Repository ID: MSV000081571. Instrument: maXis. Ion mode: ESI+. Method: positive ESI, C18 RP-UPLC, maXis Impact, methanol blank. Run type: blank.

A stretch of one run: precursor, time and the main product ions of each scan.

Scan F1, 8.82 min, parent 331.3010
105.034 36
117.073 8
149.060 100
149.107 5
150.064 15
171.085 5
191.963 6
213.134 6
220.862 5
220.885 6
221.041 5
221.927 5
234.887 4
236.878 4

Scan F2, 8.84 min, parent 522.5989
173.091 4
184.029 3
195.179 3
203.130 4
207.155 3
226.890 3
290.030 4
298.345 5
337.100 6
339.806 3
396.918 3
402.764 3
449.346 4
522.597 100

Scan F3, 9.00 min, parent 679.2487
101.100 5
184.889 9
337.106 58
338.105 5
365.135 100
366.136 16

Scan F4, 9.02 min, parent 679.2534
125.100 4
337.107 56
338.103 9
363.188 4
365.137 100
365.273 5
366.141 20
407.141 4
677.426 4

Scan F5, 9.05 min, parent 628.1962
167.058 12
223.062 68
225.043 55
281.050 19
285.009 51
286.013 17
299.065 84
300.063 15
303.020 19
355.071 100
356.071 29
357.070 27
359.028 24
371.101 18

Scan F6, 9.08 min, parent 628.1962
167.059 19
223.062 42
224.066 17
225.040 15
281.051 16
285.005 22
299.062 57
300.064 18
355.069 100
356.072 30
357.075 22
359.029 40
371.096 14
373.080 26

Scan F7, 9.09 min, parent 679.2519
337.102 40
338.108 10
339.108 5
365.137 100
366.137 24

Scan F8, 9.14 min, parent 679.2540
94.902 4
106.037 5
125.140 5
337.103 49
338.104 11
365.136 100
366.138 23
367.155 8
381.387 10
382.386 7
645.637 12
677.403 4

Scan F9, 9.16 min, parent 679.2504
155.110 4
337.105 33
338.116 11
365.137 100
366.138 18
677.335 4
677.476 7

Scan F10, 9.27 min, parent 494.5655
175.995 1
215.050 2
226.137 2
240.234 1
242.282 2
245.005 2
270.322 2
300.197 1
306.961 1
332.823 1
334.801 1
337.107 1
451.832 1
494.566 100

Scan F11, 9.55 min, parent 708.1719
224.060 36
288.008 35
291.234 27
299.055 30
302.060 42
337.110 38
357.064 54
358.066 43
359.029 31
359.077 35
361.025 38
431.085 35
432.090 37
708.178 100

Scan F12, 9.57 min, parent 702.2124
167.055 17
223.062 67
225.047 24
281.053 22
285.008 31
299.062 74
300.063 28
303.018 22
355.070 100
356.068 21
359.027 68
360.027 18
371.102 26
429.096 30

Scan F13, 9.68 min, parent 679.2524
308.310 4
337.105 39
338.109 14
365.135 100
366.150 11
367.152 8
495.274 6
509.282 7
677.409 7
677.502 6

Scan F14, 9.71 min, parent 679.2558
221.091 5
244.103 7
261.224 6
311.289 6
337.106 41
338.103 12
365.135 100
366.148 19
436.326 4
551.329 7
607.388 5
610.941 4
677.409 9
677.501 5

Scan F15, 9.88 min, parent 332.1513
86.949 8
105.035 56
106.037 8
134.060 5
149.060 100
150.061 14
187.079 7
200.153 6
203.111 5
216.178 6
228.102 6
240.269 7
243.144 7
330.162 6

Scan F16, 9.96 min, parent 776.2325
167.054 10
223.061 29
281.051 18
285.008 23
299.061 48
300.059 15
355.069 100
356.069 24
357.066 19
359.029 39
360.030 9
371.100 22
429.087 15
430.089 11

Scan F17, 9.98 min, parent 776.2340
167.054 27
223.063 28
285.010 25
299.061 52
300.061 23
301.058 15
341.015 16
355.068 100
356.071 38
357.072 14
359.029 55
371.102 32
373.080 16
429.091 25

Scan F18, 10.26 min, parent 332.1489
91.056 11
105.035 39
105.059 7
123.120 5
149.060 100
150.063 8
173.108 4
193.139 6
240.263 6
259.094 5
330.205 7

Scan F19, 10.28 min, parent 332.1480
78.995 5
100.017 4
105.033 38
106.040 4
133.027 5
149.060 100
150.061 7

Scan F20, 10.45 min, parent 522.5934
115.121 5
148.053 4
172.873 3
265.127 4
268.302 6
270.311 3
271.127 3
298.347 5
335.149 3
337.095 3
451.009 3
503.342 3
520.579 4
522.597 100

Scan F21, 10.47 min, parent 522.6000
106.028 2
107.057 3
109.103 4
143.109 3
154.827 3
190.090 3
214.088 3
240.827 3
245.886 3
270.315 4
280.048 3
357.152 3
377.192 4
522.596 100

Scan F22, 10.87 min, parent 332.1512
91.055 4
105.033 33
105.059 4
149.060 100
150.064 15
241.267 4

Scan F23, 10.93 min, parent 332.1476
105.035 23
149.059 100
150.063 25
240.269 5

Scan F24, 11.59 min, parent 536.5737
152.983 5
277.131 6
282.280 23
283.285 10
284.295 5
288.044 6
312.327 14
313.344 5
364.161 5
384.817 5
518.248 6
533.436 6
534.333 6
536.577 100

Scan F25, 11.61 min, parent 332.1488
105.036 28
105.075 4
106.038 5
115.967 5
149.060 100
150.064 13
232.894 4
240.262 7
240.278 8

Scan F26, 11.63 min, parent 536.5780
149.065 7
165.130 5
195.091 5
205.009 7
241.262 5
243.053 5
281.290 4
282.281 20
283.280 6
299.305 9
408.061 4
479.722 4
494.563 4
536.578 100

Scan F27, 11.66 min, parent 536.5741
186.158 3
281.302 6
282.281 16
284.293 7
285.082 3
299.307 8
312.323 5
312.369 6
341.082 3
343.044 3
365.141 3
424.761 4
474.963 4
536.577 100

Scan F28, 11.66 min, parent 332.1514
105.035 49
142.980 6
149.060 100
150.063 14
240.272 7

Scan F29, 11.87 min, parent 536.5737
102.092 2
175.115 2
195.004 2
199.095 3
225.115 3
267.054 2
282.274 4
284.288 3
285.303 2
312.328 4
370.104 3
370.760 2
494.557 3
536.576 100

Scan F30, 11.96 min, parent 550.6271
83.049 8
176.044 5
235.104 6
252.012 6
252.060 6
265.170 5
266.992 6
272.119 5
285.015 8
285.278 8
291.101 6
448.888 6
548.621 5
550.630 100

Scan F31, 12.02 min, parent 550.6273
141.093 5
169.029 5
173.081 6
225.050 5
255.042 5
276.950 4
324.759 4
353.161 6
365.111 4
411.939 5
448.938 4
451.109 4
513.278 4
550.628 100

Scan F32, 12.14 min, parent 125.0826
80.032 22
107.058 27
108.056 31
111.058 22
123.067 22
123.090 55
125.085 100

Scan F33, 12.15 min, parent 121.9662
83.062 100
106.068 29
107.076 30
107.137 38
116.972 38
120.079 46
121.968 26
